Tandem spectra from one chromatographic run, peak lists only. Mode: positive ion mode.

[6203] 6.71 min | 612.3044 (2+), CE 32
m/z,Height
86.097,100
101.071,31
110.072,61
129.102,17
132.102,24
201.124,72
229.118,11
692.030,16
692.364,16
697.706,14
698.039,14
734.717,34
735.049,41
735.382,21

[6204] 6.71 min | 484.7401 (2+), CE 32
m/z,Height
70.065,17
84.045,66
87.055,24
110.072,43
133.061,100
136.075,41
195.086,27
227.067,18
315.196,19
476.234,15
527.292,26
545.303,24
690.345,15
836.415,18

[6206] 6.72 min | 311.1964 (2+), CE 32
m/z,Height
110.072,15
247.182,8
247.682,4
256.185,36
256.683,12
265.192,35
265.694,12
279.190,24
279.689,13
288.194,89
288.696,29
296.918,4
302.190,10
311.199,100

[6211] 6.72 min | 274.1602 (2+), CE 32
m/z,Height
121.028,91
151.040,45
167.034,96
197.046,95
203.913,53
212.430,38
216.591,43
244.592,35
259.903,100
260.903,47
340.471,36

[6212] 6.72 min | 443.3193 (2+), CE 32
m/z,Height
72.081,50
81.070,43
84.081,39
99.081,28
110.071,100
112.113,59
129.139,31
156.078,37
268.215,55
297.186,32
315.197,61
335.670,35
517.413,39
535.426,73

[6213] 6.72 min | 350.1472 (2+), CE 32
m/z,Height
72.081,15
74.060,5
84.045,5
86.096,5
235.101,5
269.614,5
292.616,29
293.119,8
297.034,4
314.630,4
328.134,100
328.634,31
332.220,4
584.224,5

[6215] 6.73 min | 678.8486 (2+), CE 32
m/z,Height
101.070,16
102.055,9
110.072,100
120.080,12
129.102,31
130.050,13
136.076,28
147.077,12
201.125,11
656.078,14
667.073,9
667.315,17
673.322,10
867.436,11

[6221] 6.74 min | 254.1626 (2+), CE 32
m/z,Height
81.070,80
99.080,61
100.076,31
114.103,69
155.042,18
214.156,28
215.834,22
223.165,28
236.153,100
240.940,35
245.158,26
288.199,47
347.245,26

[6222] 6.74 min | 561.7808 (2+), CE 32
m/z,Height
84.044,12
86.097,15
110.072,47
113.071,19
129.102,11
136.076,11
156.077,35
212.140,62
240.135,34
532.267,15
561.783,100
669.335,26
784.360,18
883.425,31

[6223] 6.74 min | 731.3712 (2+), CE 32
m/z,Height
110.072,21
120.081,53
129.102,31
167.082,10
253.119,15
296.129,10
314.136,13
566.248,21
709.873,34
710.364,15
722.854,13
731.371,100
853.488,10
896.494,15

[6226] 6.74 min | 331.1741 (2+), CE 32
m/z,Height
55.055,13
72.081,100
90.055,51
110.071,27
203.104,22
213.097,18
231.098,35
237.134,16
308.684,13
313.680,13
315.200,13
360.142,32
361.153,15
545.298,16

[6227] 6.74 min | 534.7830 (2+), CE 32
m/z,Height
84.045,26
84.081,24
86.096,54
101.071,13
110.071,36
129.102,48
136.076,71
156.077,10
173.128,100
201.123,26
217.083,15
235.145,12
434.726,10
868.435,26

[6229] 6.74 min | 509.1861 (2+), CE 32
m/z,Height
72.081,7
74.060,7
84.044,15
110.072,32
129.101,5
136.076,16
156.077,6
249.048,7
267.060,9
283.130,8
301.129,5
378.087,6
396.101,39
509.183,100

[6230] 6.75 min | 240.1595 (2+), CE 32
m/z,Height
81.070,52
84.081,40
99.081,30
104.965,36
181.917,93
192.987,23
200.155,66
210.991,25
222.150,100
222.650,29
226.046,71
227.023,42
229.003,45
242.040,24

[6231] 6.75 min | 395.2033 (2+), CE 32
m/z,Height
62.974,18
72.081,100
84.044,27
86.097,30
90.055,36
102.054,21
110.070,38
210.508,21
601.936,23

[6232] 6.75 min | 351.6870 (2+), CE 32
m/z,Height
72.081,70
84.044,8
86.096,30
87.055,21
88.039,9
102.055,7
133.061,100
215.103,8
231.097,17
241.084,10
259.091,29
354.167,14
372.176,22
471.241,7

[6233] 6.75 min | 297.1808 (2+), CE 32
m/z,Height
265.021,6
266.992,4
281.051,20
283.031,19
299.062,100
300.064,9

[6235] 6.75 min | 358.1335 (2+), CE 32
m/z,Height
69.904,13
72.081,25
86.097,98
110.072,14
116.071,100
229.157,31
243.135,54
336.119,21
350.895,18

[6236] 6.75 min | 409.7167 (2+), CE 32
m/z,Height
70.065,100
84.044,51
86.097,92
116.034,44
132.103,55
136.076,62
173.136,42
218.871,56
279.101,49
279.309,39
291.693,46
319.432,38
368.413,69
546.352,37

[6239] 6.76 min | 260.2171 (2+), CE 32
m/z,Height
60.081,10
84.081,4
85.028,100
99.080,6
112.112,7
120.081,5
201.112,28
201.660,18
210.172,8
251.704,8

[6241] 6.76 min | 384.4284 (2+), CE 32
m/z,Height
110.070,24
113.963,18
202.875,41
208.883,29
218.870,39
220.884,37
276.948,24
294.958,36
302.808,20
304.941,26
308.940,22
322.955,36
368.413,100
368.917,41

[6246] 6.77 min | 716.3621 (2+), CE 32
m/z,Height
101.071,12
102.055,13
110.072,18
129.102,10
136.076,100
137.079,13
147.077,18
235.145,13
293.113,10
320.125,14
785.644,19
785.907,12
810.391,10
966.846,9

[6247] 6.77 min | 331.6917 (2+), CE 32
m/z,Height
72.081,100
110.071,41
166.061,12
213.097,29
237.135,23
297.186,12
308.687,25
312.167,24
313.680,14
315.195,25
322.687,11
424.258,14
442.270,15
545.298,19

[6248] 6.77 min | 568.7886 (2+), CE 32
m/z,Height
84.044,13
110.071,42
113.071,23
114.055,9
156.077,38
195.113,10
201.124,10
212.140,69
240.134,43
568.785,100
669.336,13
798.376,23
897.443,39
898.444,14

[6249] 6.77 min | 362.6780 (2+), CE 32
m/z,Height
86.096,19
120.081,98
121.084,6
130.050,23
243.134,19
249.123,100
250.127,11

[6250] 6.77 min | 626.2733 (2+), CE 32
m/z,Height
101.071,12
110.071,100
129.102,9
132.103,7
159.093,6
164.118,9
201.124,29
209.140,20
237.135,13
473.703,14
626.281,36
752.394,8
752.726,10
753.061,9

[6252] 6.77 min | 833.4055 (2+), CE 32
m/z,Height
129.102,13
157.097,7
185.091,5
224.102,6
235.120,8
332.192,6
517.270,7
721.349,13
721.840,8
751.388,17
752.380,7
824.899,6
833.396,100
898.443,5

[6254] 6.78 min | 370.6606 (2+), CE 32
m/z,Height
72.081,35
84.045,42
97.599,33
102.056,36
317.151,62
317.643,69
353.143,94
353.644,40
361.661,100
362.155,81
576.207,35

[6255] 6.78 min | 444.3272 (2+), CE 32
m/z,Height
81.070,26
84.081,29
110.071,100
112.112,30
115.050,16
129.139,19
157.061,22
213.097,23
269.222,21
297.186,18
315.196,30
519.435,18
537.435,40
563.785,25

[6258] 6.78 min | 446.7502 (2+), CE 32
m/z,Height
70.065,90
110.071,13
181.114,25
195.114,21
213.123,39
243.638,81
244.142,17
292.166,100
292.667,16
310.179,10
330.218,33
340.694,16
389.220,52
486.271,12

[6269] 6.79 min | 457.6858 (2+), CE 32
m/z,Height
86.097,26
88.039,12
110.072,33
141.102,10
156.102,13
159.092,4
183.113,5
201.124,100
202.127,6
229.119,9
253.093,13
349.126,5
482.163,6
686.254,14

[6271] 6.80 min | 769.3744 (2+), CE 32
m/z,Height
110.072,14
129.102,11
157.097,9
185.092,7
204.135,8
224.103,7
235.119,9
389.213,9
526.266,6
623.327,19
657.316,25
657.820,11
760.852,5
769.378,100

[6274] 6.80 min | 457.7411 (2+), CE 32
m/z,Height
86.097,22
88.039,10
110.071,29
141.102,8
156.102,12
183.113,5
201.124,100
202.126,6
229.119,9
253.093,13
349.125,5
367.137,5
482.163,6
686.253,15

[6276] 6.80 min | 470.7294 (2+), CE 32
m/z,Height
84.045,76
86.096,43
88.039,19
102.055,26
110.071,100
129.102,29
130.067,23
159.091,27
188.071,20
201.124,45
203.101,23
299.202,19
434.711,19
443.707,20

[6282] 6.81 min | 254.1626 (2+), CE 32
m/z,Height
81.070,82
99.081,49
100.077,13
114.103,71
145.087,12
214.159,31
223.164,23
236.153,100
236.651,17
240.941,12
245.159,45
245.660,16
288.198,31
347.248,27

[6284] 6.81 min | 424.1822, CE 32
m/z,Height
84.081,45
88.039,23
110.072,82
380.154,100

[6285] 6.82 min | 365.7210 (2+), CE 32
m/z,Height
72.081,16
84.045,22
84.081,21
86.097,72
102.055,10
129.069,18
129.102,100
148.060,19
197.129,55
215.139,16
242.187,21
247.129,18
375.224,25
488.308,18

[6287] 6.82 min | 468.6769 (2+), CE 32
m/z,Height
86.096,19
110.071,34
159.092,50
188.071,23
201.124,63
205.097,9
227.080,9
253.094,14
468.676,100
480.169,11
708.232,19
710.288,9
732.264,10
750.270,9

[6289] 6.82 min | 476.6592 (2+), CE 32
m/z,Height
110.071,20
130.065,23
132.081,13
159.092,100
188.071,17
272.103,9
329.616,9
365.608,11
374.613,17
419.146,13
467.653,37
468.152,16
476.659,57
766.234,10

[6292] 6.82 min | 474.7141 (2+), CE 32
m/z,Height
70.065,26
84.045,38
86.097,46
110.072,100
120.081,74
129.102,22
213.099,62
216.097,19
231.113,44
249.124,33
310.152,35
328.138,22
457.212,21
672.303,18

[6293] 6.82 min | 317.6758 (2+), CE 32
m/z,Height
86.096,17
88.040,20
110.071,52
130.065,100
136.076,25
156.078,28
159.092,22
170.059,14
188.070,42
201.125,11
221.105,12
249.100,13
267.110,17
297.180,14

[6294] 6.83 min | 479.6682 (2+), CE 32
m/z,Height
84.044,30
84.081,31
86.096,18
110.071,100
115.050,25
129.103,38
130.048,27
147.076,22
157.061,19
159.093,21
434.290,32
571.302,18
571.632,19
603.975,21

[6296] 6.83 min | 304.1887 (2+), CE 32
m/z,Height
85.028,24
110.071,22
145.050,9
218.868,10
240.175,10
249.178,48
249.679,15
258.182,24
272.179,36
272.680,12
281.186,68
281.687,21
295.184,14
304.193,100

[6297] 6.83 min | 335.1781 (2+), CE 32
m/z,Height
91.054,11
110.071,45
119.048,15
136.076,100
147.043,12
156.077,85
297.184,16
301.128,18
315.194,29
317.166,30
317.670,12
319.140,36
326.175,12
470.265,21

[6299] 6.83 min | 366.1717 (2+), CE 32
m/z,Height
72.081,15
84.044,21
84.081,19
86.097,65
102.055,10
129.069,17
129.102,100
148.061,19
197.129,50
215.139,17
242.187,19
247.129,17
375.224,24
488.309,16

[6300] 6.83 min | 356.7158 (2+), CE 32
m/z,Height
72.081,18
84.044,17
84.081,27
86.097,62
102.054,11
120.081,8
129.066,14
129.102,100
148.060,19
197.128,50
242.186,18
247.128,24
338.134,8
375.223,21

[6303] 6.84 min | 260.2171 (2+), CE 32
m/z,Height
58.065,19
83.086,9
84.080,16
85.028,100
112.112,27
201.112,28
201.660,67
202.160,16
203.939,10
210.172,32
213.963,14
227.939,10
251.705,32
291.208,10

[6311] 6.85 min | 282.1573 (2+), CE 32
m/z,Height
85.028,15
110.071,44
156.076,56
167.092,26
186.136,21
195.088,34
206.127,20
213.096,66
246.159,75
253.881,26
264.168,72
297.185,36
300.063,100
315.192,25

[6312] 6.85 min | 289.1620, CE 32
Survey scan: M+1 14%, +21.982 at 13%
m/z,Height
74.023,2
81.070,4
88.039,2
93.069,2
99.081,2
110.072,3
134.045,4
156.079,2
242.930,2
273.123,3
289.163,100

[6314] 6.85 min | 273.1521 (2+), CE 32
m/z,Height
81.070,15
85.028,11
110.071,37
156.076,45
195.088,13
202.913,47
213.098,36
218.869,20
220.883,27
230.908,22
240.891,17
258.901,100
297.189,21
315.198,21

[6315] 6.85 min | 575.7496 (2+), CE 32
m/z,Height
83.060,5
86.096,7
110.071,100
136.075,8
138.066,5
164.118,12
209.140,29
237.133,20
253.093,8
473.705,12
474.206,6
575.750,35
694.313,4
914.366,5

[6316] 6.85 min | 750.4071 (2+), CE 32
m/z,Height
129.102,78
130.050,34
147.077,61
185.165,90
213.160,50
226.119,44
231.097,35
257.122,40
258.108,37
341.220,35
403.230,45
517.274,45
588.311,100
687.379,46

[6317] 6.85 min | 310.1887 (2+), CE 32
m/z,Height
110.072,21
246.174,6
255.178,27
255.678,8
264.183,24
264.686,6
269.174,6
278.182,27
278.683,12
287.186,82
287.254,6
287.686,24
301.187,12
310.191,100

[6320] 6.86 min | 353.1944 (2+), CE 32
m/z,Height
60.045,25
84.044,28
86.096,100
106.050,78
129.067,18
201.125,12
240.098,27
268.141,19
291.068,24
309.077,19
317.088,21
335.099,28
355.119,33
373.138,13

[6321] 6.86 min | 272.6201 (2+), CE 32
m/z,Height
60.081,8
83.085,13
85.029,100
110.072,8
111.080,7
202.912,24
213.112,31
214.117,6
218.864,8
220.881,8
230.907,9
240.891,8
257.905,9
258.901,47

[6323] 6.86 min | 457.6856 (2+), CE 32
m/z,Height
86.097,24
88.039,11
110.072,34
141.102,8
156.102,14
159.091,5
183.113,6
201.124,100
202.126,7
229.118,8
253.093,17
367.135,5
482.157,7
686.262,17

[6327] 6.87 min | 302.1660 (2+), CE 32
m/z,Height
86.097,22
130.066,45
146.060,14
159.092,59
188.070,58
205.098,12
240.145,11
268.141,48
269.126,17
270.158,100
270.660,27
284.156,11
286.150,13
381.224,13

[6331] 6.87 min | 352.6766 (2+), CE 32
m/z,Height
60.045,29
84.045,18
86.096,100
88.039,10
106.050,81
129.065,22
201.124,9
240.098,34
268.141,12
291.068,10
317.099,16
335.107,26
355.123,37
373.135,12

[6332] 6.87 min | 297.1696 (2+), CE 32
m/z,Height
81.070,6
201.126,4
243.139,10
261.149,19
265.021,7
279.161,5
281.051,20
283.031,19
299.062,100

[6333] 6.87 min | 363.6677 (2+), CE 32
m/z,Height
60.045,15
84.044,35
86.096,100
106.050,62
128.032,43
129.065,24
240.097,25
318.203,14
355.124,51
377.103,34
395.117,14
440.215,19
469.227,17
490.188,20

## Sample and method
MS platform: Thermo Q Exactive HF-X Orbitrap
Run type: pooled QC
Sample: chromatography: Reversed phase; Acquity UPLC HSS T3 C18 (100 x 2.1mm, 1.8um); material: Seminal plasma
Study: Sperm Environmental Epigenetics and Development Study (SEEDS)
